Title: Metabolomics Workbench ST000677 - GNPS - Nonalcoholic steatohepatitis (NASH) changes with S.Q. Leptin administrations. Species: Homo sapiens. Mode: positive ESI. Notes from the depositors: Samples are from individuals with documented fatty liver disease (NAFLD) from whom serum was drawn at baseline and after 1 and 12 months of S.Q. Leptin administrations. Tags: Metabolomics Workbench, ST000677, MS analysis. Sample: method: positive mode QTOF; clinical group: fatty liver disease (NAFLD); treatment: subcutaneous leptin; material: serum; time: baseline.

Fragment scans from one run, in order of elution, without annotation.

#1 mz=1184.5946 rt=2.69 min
质荷比|相对强度 %
119.0857|2
263.1266|1
307.1152|2
397.1946|6
411.1796|3
531.2708|100
548.2958|12
637.2991|10
654.3286|4
1184.5912|59

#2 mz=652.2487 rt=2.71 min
质荷比|相对强度 %
184.0735|7
296.1976|1
371.1971|1
372.1944|1
523.1659|2
528.0836|1
570.2027|1
579.2170|3
579.2302|2
592.3473|1
592.4418|2
592.4692|2
611.3821|4
635.2860|100
635.3748|5
637.3008|7
650.0976|1

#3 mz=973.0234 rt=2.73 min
质荷比|相对强度 %
525.1755|1
581.2386|12
582.2454|5
637.3036|100
638.3049|53
654.3305|34
655.3293|21

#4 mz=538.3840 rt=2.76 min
质荷比|相对强度 %
104.1087|1
119.0851|10
184.0714|15
223.1685|1
349.3151|1
371.2275|1
387.2519|2
401.2238|1
457.4103|1
467.3832|2
485.3940|2
503.4094|8
520.3715|7
521.3242|27
521.4191|15
536.6312|1
536.6802|1
538.3787|100

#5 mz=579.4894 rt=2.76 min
质荷比|相对强度 %
59.0624|1
301.1406|100
523.3615|1
534.2768|1
543.4733|3
561.4783|12
579.4926|35

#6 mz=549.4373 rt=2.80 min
质荷比|相对强度 %
119.0855|21
120.0886|8
133.0641|4
134.0677|2
236.1530|1
263.1283|5
264.1290|4
307.1174|2
308.1169|2
397.2028|3
398.2022|8
411.1849|2
412.1856|4
531.4382|3
532.2761|100
549.4382|14

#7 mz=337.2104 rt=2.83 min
质荷比|相对强度 %
59.0632|100
216.9401|2
279.0869|4
279.1036|2
305.2369|4
319.2888|4
337.2127|52

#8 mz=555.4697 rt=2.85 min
质荷比|相对强度 %
59.0640|12
327.2021|3
328.2068|2
420.1761|2
421.1936|6
451.2463|1
495.3583|1
502.4150|2
520.4277|1
537.4342|1
538.4244|1
538.4408|1
553.4869|1
555.4703|100

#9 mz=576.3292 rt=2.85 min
质荷比|相对强度 %
119.0855|22
133.0644|5
135.0828|2
171.1052|2
235.1450|2
263.1276|11
307.1197|5
397.1977|14
404.3575|2
411.1827|5
462.3588|2
476.3675|2
531.2701|100
540.4512|3
558.4561|14
559.3224|2
559.4532|2
576.3285|72

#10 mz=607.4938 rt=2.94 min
质荷比|相对强度 %
59.0640|9
119.0818|2
280.2266|1
301.1409|1
339.2492|1
383.3162|1
506.3015|3
547.3172|5
547.4225|3
572.4535|3
572.4859|5
575.4146|1
589.4561|6
589.5113|2
590.4348|1
590.4808|6
590.5097|6
607.4926|100

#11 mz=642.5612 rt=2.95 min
质荷比|相对强度 %
133.0877|2
245.2253|4
256.2658|2
263.2388|5
281.2482|20
299.2612|5
317.2662|10
361.2323|5
362.2334|9
522.3824|9
560.3586|4
561.4907|2
589.5155|2
607.5128|3
625.4831|4
640.4387|2
640.5212|2
642.5614|100

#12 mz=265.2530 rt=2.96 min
质荷比|相对强度 %
83.0854|5
95.0850|5
97.1021|5
107.0812|3
109.1005|3
121.0274|5
121.1035|6
125.1358|3
135.1140|4
149.0240|100
151.1368|5
191.0702|8
205.0792|10
247.1362|5
247.1938|5
247.2328|5
247.2509|4
265.2520|80

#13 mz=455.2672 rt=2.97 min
质荷比|相对强度 %
59.0654|2
98.9753|2
279.2248|1
321.2093|100
321.2498|1
335.2240|3
339.2254|1
377.2502|3
395.2471|22
402.3407|1
414.2486|1
414.2767|5
419.3967|2
420.3501|3
455.2670|73

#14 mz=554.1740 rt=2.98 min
质荷比|相对强度 %
207.0297|8
223.0622|20
266.9964|16
281.0482|16
285.0019|2
297.0827|5
355.0662|63
371.0989|100
419.1791|3
420.1794|5
429.0870|4
445.1180|3
503.0948|2
519.1383|7
537.1366|14
537.4370|8
552.4932|3
554.1759|30

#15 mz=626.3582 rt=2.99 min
质荷比|相对强度 %
88.1126|10
167.0704|2
433.3677|13
481.3640|1
525.4126|1
566.2476|1
573.4475|1
591.4584|1
591.4902|2
609.3729|3
609.4037|6
609.5157|1
626.3504|100

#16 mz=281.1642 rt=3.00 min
质荷比|相对强度 %
57.0712|2
69.0723|3
81.0703|2
93.0327|2
95.0893|2
121.0304|3
122.0304|3
123.0322|2
149.0241|56
150.0249|87
151.0278|100
205.0847|4
206.0898|10
207.0917|17
245.2261|3
263.2339|7
264.1515|2
281.1646|24

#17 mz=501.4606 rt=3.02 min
质荷比|相对强度 %
59.0637|20
88.1133|3
111.0892|2
123.0437|1
321.2106|2
323.2120|3
369.3504|6
375.9743|2
438.4059|2
441.3260|3
466.3154|1
466.3779|2
483.2632|1
499.8111|9
501.4585|100

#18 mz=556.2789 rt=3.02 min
质荷比|相对强度 %
159.0777|9
223.0617|17
224.0637|11
225.0598|17
267.0010|11
268.9935|16
281.0501|12
283.0475|13
355.0685|24
356.0661|24
357.0684|64
371.1011|35
372.1008|29
373.0984|100
521.1458|7
521.4313|7
539.1490|21
539.2523|66

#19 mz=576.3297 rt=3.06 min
质荷比|相对强度 %
119.0852|26
133.0651|5
150.0288|2
235.1542|2
243.1001|2
263.1268|9
307.1104|2
397.1937|8
397.2136|2
411.1769|5
522.4342|3
529.5892|2
531.2686|100
540.4576|3
541.4541|2
557.4413|2
558.4553|11
576.3297|70

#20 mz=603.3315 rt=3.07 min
质荷比|相对强度 %
59.0613|4
119.0830|2
183.0385|1
228.9942|3
321.2662|2
323.2751|23
324.2036|1
325.2133|1
331.1977|1
435.1756|10
543.3376|6
543.3694|3
545.2679|5
545.2952|2
567.3889|2
585.4793|6
603.3346|100

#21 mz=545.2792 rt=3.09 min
质荷比|相对强度 %
119.0860|1
165.0295|3
183.0399|11
229.0029|24
265.1816|2
321.2385|3
361.1119|1
379.1093|8
411.2187|1
435.1659|100
545.2802|56

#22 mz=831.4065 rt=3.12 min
质荷比|相对强度 %
301.1411|15
532.2632|2
553.2553|100
733.3838|1
769.4357|3
771.3622|2
771.3950|2
771.4670|2
813.5298|2
831.4085|44

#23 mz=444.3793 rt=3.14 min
质荷比|相对强度 %
59.0628|21
185.1150|5
309.2142|9
310.2132|28
311.1992|20
311.2859|4
323.2270|18
324.2261|48
363.3595|9
367.2612|46
381.3675|20
384.2500|14
391.3518|9
408.3824|4
409.3649|20
427.3385|4
427.3764|13
444.3805|100

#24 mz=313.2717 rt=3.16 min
质荷比|相对强度 %
55.0556|2
65.0395|4
84.0838|2
91.0546|80
113.0934|2
121.0296|3
124.1184|1
135.0788|2
149.0219|100
149.1360|2
165.1263|2
170.0425|3
205.0861|30
239.0690|6
271.2670|2
281.2490|9
295.2030|6
296.1963|2

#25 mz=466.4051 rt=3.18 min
质荷比|相对强度 %
133.0850|6
239.1473|5
323.2256|5
324.2212|9
365.2367|4
384.2846|4
403.3404|5
405.2292|10
406.2332|25
413.3248|7
413.3469|3
430.3901|5
431.2628|47
431.3502|18
449.2555|3
449.2819|10
449.3782|72
466.3999|100

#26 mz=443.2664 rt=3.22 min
质荷比|相对强度 %
309.2083|54
323.2245|100
324.2296|2
327.2146|2
341.2314|5
353.2277|1
365.2326|1
383.2465|19
383.2802|5
408.3811|1
443.2650|74

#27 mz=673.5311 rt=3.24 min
质荷比|相对强度 %
315.2208|1
328.1963|1
329.2415|100
367.2797|20
389.2651|5
613.4969|2
673.5307|75

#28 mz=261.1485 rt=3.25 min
质荷比|相对强度 %
71.9518|9
98.9753|100
99.9711|11
99.9824|11
109.0652|12
139.9960|9
141.0031|35
158.9984|33
159.0317|7
159.9957|5
160.0400|19
201.0580|57
220.0567|11
226.1713|61

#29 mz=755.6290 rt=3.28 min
质荷比|相对强度 %
59.0627|4
219.1660|1
219.1723|1
329.2416|10
411.2478|22
583.3790|1
657.3916|2
657.4459|3
695.4091|3
695.4691|4
695.4965|2
695.5151|2
711.4922|3
753.1736|2
753.1949|1
755.6271|100

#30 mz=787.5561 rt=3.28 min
质荷比|相对强度 %
184.0745|10
309.2111|15
383.2386|8
383.2672|2
401.2448|3
401.2718|3
443.2655|69
443.3210|5
443.3488|15
503.2019|10
635.4882|9
653.4937|5
653.5234|5
667.5106|9
727.3634|1
727.4543|6
727.5333|46
787.5500|100

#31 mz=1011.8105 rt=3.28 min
质荷比|相对强度 %
309.2072|2
383.2501|1
401.2557|1
635.4732|1
653.4751|1
653.5064|2
667.5131|61
685.5328|1
727.4910|1
727.5380|8
951.5015|1
951.6392|1
951.7497|1
951.8303|2
1011.8022|100

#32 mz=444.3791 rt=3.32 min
质荷比|相对强度 %
59.0620|32
185.1171|2
309.2029|1
310.2122|5
311.2945|1
323.2229|6
324.2287|22
363.2962|1
381.3701|3
383.2435|1
384.2460|5
384.2766|1
391.3564|2
409.3102|1
409.3644|3
427.3694|4
427.3993|1
444.3775|100

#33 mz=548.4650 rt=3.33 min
质荷比|相对强度 %
119.0851|26
133.0638|5
135.0814|2
235.1475|2
237.1604|1
243.1011|1
251.1977|10
263.1273|9
279.2303|12
307.1180|3
397.1976|11
411.1773|5
488.2372|3
495.4193|3
513.4255|5
531.2703|100
531.4394|28

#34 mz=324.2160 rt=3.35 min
质荷比|相对强度 %
115.0731|2
127.0906|1
149.0213|45
205.0863|15
279.0848|1
279.1555|44
289.1752|1
307.0058|1
307.2104|2
324.2161|100

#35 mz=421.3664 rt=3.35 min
质荷比|相对强度 %
59.0642|3
112.9978|2
143.1174|2
143.1569|1
149.0215|1
169.0255|7
203.0415|2
326.0130|2
326.0329|4
338.1980|5
339.2238|1
361.0999|1
361.1276|3
361.1500|1
367.3286|1
386.3471|2
403.3604|8
421.3625|100

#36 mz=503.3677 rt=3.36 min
质荷比|相对强度 %
59.0663|1
309.2101|5
323.2271|16
324.2519|1
383.1703|1
383.2262|1
383.2505|11
404.3400|1
443.2545|5
443.2704|3
443.3002|6
443.3395|5
467.3674|2
485.3564|4
485.3845|1
485.4024|2
501.7723|1
503.3694|100

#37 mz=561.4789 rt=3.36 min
质荷比|相对强度 %
187.1553|1
263.2658|1
265.2075|1
283.1925|1
283.2188|2
307.2549|1
339.2523|1
399.3346|1
419.3937|3
449.3593|2
477.4059|1
501.3109|2
507.4539|1
525.4716|2
543.4706|10
544.4435|1
559.7180|1
561.4803|100

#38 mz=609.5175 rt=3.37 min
质荷比|相对强度 %
59.0637|8
89.0585|2
220.9709|3
279.2301|8
313.1312|2
313.1457|1
314.1543|4
433.3567|1
433.3934|5
489.2495|7
556.4370|1
574.4167|7
574.4707|32
574.4983|16
574.5141|5
591.3689|10
592.4981|19
609.5165|100

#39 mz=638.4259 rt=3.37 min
质荷比|相对强度 %
59.0641|9
165.0287|8
241.0527|6
353.1882|12
354.1945|20
526.2211|4
526.2481|5
561.4856|5
578.3243|6
582.2198|5
582.2756|40
582.3065|9
603.4794|5
603.5047|7
621.3987|4
636.3132|4
636.3275|5
638.4265|100

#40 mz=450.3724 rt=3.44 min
质荷比|相对强度 %
59.0630|100
60.0650|9
60.0844|6
88.1134|2
149.0236|2
275.2044|2
341.3068|7
349.2407|13
391.2784|3
391.2983|2
397.3334|4
409.2634|2
409.3407|2
415.3489|55
432.3620|2
433.1614|4
433.2803|2
433.3601|32

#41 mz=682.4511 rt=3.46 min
质荷比|相对强度 %
59.0635|6
119.0845|5
133.0644|4
237.1624|3
279.1238|2
307.1109|4
353.1784|3
397.2032|3
411.1818|4
531.2704|11
545.2499|3
553.3517|2
581.2722|6
609.2715|2
619.4388|2
637.3370|37
665.3401|18
682.4495|100

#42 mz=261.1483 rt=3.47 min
质荷比|相对强度 %
98.9771|100
99.9756|22
109.0986|3
140.0002|43
141.0053|24
141.0140|10
141.0434|15
149.1361|7
158.9945|33
159.0343|33
159.0664|4
160.0019|16
160.0383|41
184.0873|12
201.0213|37
201.0631|31
244.1070|4
261.1490|28

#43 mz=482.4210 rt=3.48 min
质荷比|相对强度 %
85.0313|3
88.1152|4
143.0825|2
283.1817|3
323.2207|3
411.3574|3
418.3457|3
419.3938|21
429.3633|26
441.2983|3
446.3733|12
447.3265|4
447.3787|44
464.4016|2
465.1318|2
465.3736|18
465.4003|8
482.4175|100

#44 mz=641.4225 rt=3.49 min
质荷比|相对强度 %
59.0637|16
219.1741|100
251.1216|23
301.1327|8
301.1501|7
361.2301|95
363.2461|19
363.2827|25
521.3590|11
565.4102|14
581.2359|12
581.3380|6
581.3754|12
583.4043|13
606.4974|12
623.4142|9
624.4791|9
624.5302|12

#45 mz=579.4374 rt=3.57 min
质荷比|相对强度 %
300.2113|1
301.1395|90
543.4702|3
561.4829|22
562.4744|1
579.4327|100

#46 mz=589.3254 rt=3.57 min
质荷比|相对强度 %
59.0624|11
531.2689|1
571.4630|1
587.5958|1
589.3242|100

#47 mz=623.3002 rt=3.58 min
质荷比|相对强度 %
59.0646|8
233.0698|4
307.2606|4
328.0790|8
343.2048|8
413.2728|8
563.2174|4
563.3381|14
563.3799|4
578.4727|8
587.4589|3
588.4877|10
588.5170|8
588.5507|4
605.4479|14
605.4998|10
606.5229|9
623.2980|100

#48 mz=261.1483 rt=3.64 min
质荷比|相对强度 %
59.0670|9
98.9758|100
99.9800|33
140.0007|36
141.0011|23
147.1202|11
149.0171|33
158.9942|19
159.0359|23
159.9933|11
160.0031|10
160.0357|37

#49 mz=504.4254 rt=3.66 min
质荷比|相对强度 %
59.0626|5
88.1122|1
149.0228|6
164.0857|4
165.0901|5
187.1552|1
205.1273|1
231.1238|2
313.2625|2
313.2819|3
324.2186|1
391.2879|4
428.3636|100
446.3759|45
469.3514|6
487.2875|2
487.3140|2

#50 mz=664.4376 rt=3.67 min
质荷比|相对强度 %
161.1303|8
263.2333|2
265.2520|3
301.1491|6
329.1399|2
347.1452|9
365.1460|3
381.2922|4
391.2854|3
423.2740|3
453.3711|5
579.4167|3
601.4424|4
604.3979|3
626.4659|6
629.3995|32
629.5042|2
664.4407|100

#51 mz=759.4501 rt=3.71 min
质荷比|相对强度 %
184.0712|84
185.0740|11
217.1562|21
219.1739|100
220.0934|6
263.1017|5
306.1160|12
468.2084|14
468.2263|9
504.1087|6
524.2706|66
630.2897|5
630.3173|12
643.3664|8
686.3934|8
699.3995|10
742.4394|18
757.1519|9

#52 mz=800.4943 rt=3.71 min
质荷比|相对强度 %
59.0631|3
149.0249|5
150.0279|2
151.0302|1
167.0355|2
261.1517|1
262.1511|1
279.1572|1
280.1606|2
391.2829|12
392.2844|21
393.2884|12
410.3082|1
441.2992|1
442.2980|1
740.5961|2
782.5665|1
800.4933|100

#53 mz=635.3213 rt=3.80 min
质荷比|相对强度 %
59.0632|2
163.1105|2
219.1735|3
223.0525|1
241.1954|1
271.2033|1
279.1118|1
335.1745|1
353.1898|1
355.2159|1
361.0955|2
411.0768|1
417.1573|1
467.1373|6
523.1992|13
575.3926|1
579.2602|16
635.3224|100

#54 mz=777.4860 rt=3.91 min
质荷比|相对强度 %
163.1110|3
179.1030|4
217.1591|5
219.1733|36
306.1109|2
468.2058|4
524.2747|17
630.3002|4
648.3181|30
686.3613|3
686.3882|3
704.3674|6
704.3956|8
717.3139|3
717.4021|3
742.4344|6
759.4933|3
777.4800|100

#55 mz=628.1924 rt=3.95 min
质荷比|相对强度 %
73.0476|2
149.0436|1
207.0311|5
223.0628|24
241.0728|4
266.9969|16
268.9782|1
281.0508|16
297.0820|8
341.0172|15
355.0694|81
371.1006|100
389.1095|3
429.0872|14
445.1185|28
593.1537|8
611.1654|7
628.1926|78

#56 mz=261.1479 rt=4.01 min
质荷比|相对强度 %
98.9770|100
99.9788|52
140.0003|8
140.0104|8
141.0050|32
158.9956|39
159.0336|47
159.9980|13
160.0312|22
178.0959|9
201.0271|19
201.0597|7
261.1516|19

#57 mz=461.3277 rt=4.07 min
质荷比|相对强度 %
71.0603|4
71.0664|5
119.0908|1
183.0958|1
301.1324|5
329.1613|4
383.3243|3
417.3099|2
417.3326|32
419.3596|5
443.3545|10
461.3289|100

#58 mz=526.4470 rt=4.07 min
质荷比|相对强度 %
88.1136|54
136.1036|1
246.2463|1
413.2543|4
413.2708|9
473.4214|12
473.4352|14
491.4427|17
509.4014|4
509.4482|14
526.4402|100

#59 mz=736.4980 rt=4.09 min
质荷比|相对强度 %
59.0611|2
59.0699|1
184.0738|2
327.0675|1
391.2869|1
413.2679|10
458.3625|2
616.1445|3
618.1448|4
618.1852|1
620.3962|2
676.3026|1
676.3668|1
676.4200|1
695.4211|1
700.5762|2
719.4608|1
736.5000|100

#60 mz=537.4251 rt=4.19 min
质荷比|相对强度 %
59.0625|13
282.0476|1
337.2054|1
477.3283|2
479.2551|1
479.3579|1
479.3774|1
519.4376|2
519.4731|1
520.4525|1
535.7271|1
537.4213|100

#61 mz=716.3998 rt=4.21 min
质荷比|相对强度 %
119.0867|11
133.0633|1
203.0967|1
285.1693|4
313.1633|1
381.1838|2
411.2007|3
413.2293|1
417.2321|1
431.2273|15
497.1931|3
539.2880|5
563.2870|9
565.2974|36
627.4243|2
697.1255|1
699.3688|74
716.3982|100

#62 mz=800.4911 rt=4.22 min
质荷比|相对强度 %
149.0212|12
150.0267|7
167.0338|5
184.0735|8
279.1563|6
280.1619|3
391.2813|45
392.2854|68
393.2885|36
413.2581|5
414.2590|4
429.2505|3
696.3669|4
740.3792|3
782.5031|3
782.5415|6
782.5753|14
800.4935|100

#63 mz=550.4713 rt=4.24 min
质荷比|相对强度 %
265.2145|4
317.0945|4
318.1206|8
377.3412|3
378.1302|2
383.2514|2
413.2606|5
421.3465|3
431.3906|3
489.2475|3
490.2471|22
490.2733|12
497.4366|24
515.4501|31
532.4131|5
532.4848|3
533.4554|100
550.4758|40

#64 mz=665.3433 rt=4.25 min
质荷比|相对强度 %
119.0869|10
133.0647|9
235.1427|3
237.1629|20
279.1256|8
411.1750|7
411.1929|3
429.1756|4
429.2010|2
441.1874|3
531.2740|3
545.2463|6
602.4088|2
603.4208|4
603.4466|8
605.4312|3
627.4317|2
665.3419|100

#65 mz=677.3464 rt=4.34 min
质荷比|相对强度 %
59.0628|7
558.1552|1
579.5355|2
616.1710|5
616.2112|1
617.1767|65
617.3820|1
617.4355|8
619.1957|1
619.4014|2
641.4818|1
677.3440|100

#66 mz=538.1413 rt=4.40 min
质荷比|相对强度 %
59.0623|2
207.0311|41
223.0624|100
225.0366|2
281.0489|92
297.0839|14
299.0631|20
299.0898|2
397.3689|8
415.0537|5
480.2635|6
503.0871|5
503.1084|9
503.1381|4
520.3665|3
520.4753|2
521.1182|50
538.1481|56

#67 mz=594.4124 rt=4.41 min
质荷比|相对强度 %
119.0856|25
133.0708|5
263.2350|3
279.2240|9
279.2360|14
281.2431|3
297.2412|6
457.2969|4
523.4422|5
541.4383|5
541.4515|5
541.4785|12
559.4652|57
576.4349|12
577.3839|100
577.4758|27
577.5008|24
594.4199|69

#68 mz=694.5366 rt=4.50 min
质荷比|相对强度 %
88.1129|1
184.0713|3
253.2514|1
302.1425|2
303.1468|2
407.2500|2
413.2699|2
414.2700|4
415.2740|5
416.2705|3
577.6926|1
579.5311|100
677.5286|1

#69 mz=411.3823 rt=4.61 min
质荷比|相对强度 %
55.0565|1
57.0722|1
59.0608|1
67.0563|4
71.0879|1
81.0716|1
88.1127|1
95.0881|1
107.0861|1
109.1013|46
127.1110|9
267.2680|3
375.3750|1
393.3339|1
393.3688|16
393.3976|1
394.3121|2
411.3787|100

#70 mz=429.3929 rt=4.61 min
质荷比|相对强度 %
59.0667|1
67.0561|4
81.0699|2
95.0870|1
109.1007|56
127.1123|11
166.9792|1
181.0034|1
267.2675|4
383.3366|2
393.3691|44
410.1088|2
411.3792|100
412.3868|2
429.3910|25

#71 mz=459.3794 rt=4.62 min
质荷比|相对强度 %
59.0623|2
207.1012|5
215.1354|3
221.1083|3
279.1047|4
280.1175|4
301.1405|16
305.2496|7
335.1798|4
336.1797|4
361.0921|3
362.0974|5
417.1581|16
418.1624|16
424.4168|7
442.3226|6
442.4072|4
459.3764|100

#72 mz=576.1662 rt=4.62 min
质荷比|相对强度 %
88.1122|10
191.1384|4
195.1437|4
279.2307|21
281.1583|8
299.0220|4
315.0504|5
463.0474|15
479.0731|68
503.2842|8
520.1016|70
523.4409|9
523.4611|8
541.4557|19
559.3437|5
559.4698|100
559.5127|8
576.1687|95

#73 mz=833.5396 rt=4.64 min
质荷比|相对强度 %
163.1104|2
219.1723|4
362.1693|1
415.2727|1
417.1565|55
441.3032|1
442.2934|1
486.2188|2
491.4694|2
592.2529|7
592.2764|3
648.3300|7
703.3846|1
704.3963|6
760.4588|1
774.4949|1
815.5563|1
833.5372|100

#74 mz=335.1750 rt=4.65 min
质荷比|相对强度 %
149.0246|17
187.1464|4
197.1285|6
215.1398|12
223.0493|10
225.0589|7
241.1535|4
243.1676|9
243.1823|5
256.1952|4
256.9571|6
269.1864|3
271.2030|34
277.1389|18
279.1111|22
281.1396|5
283.1378|5
335.1765|100
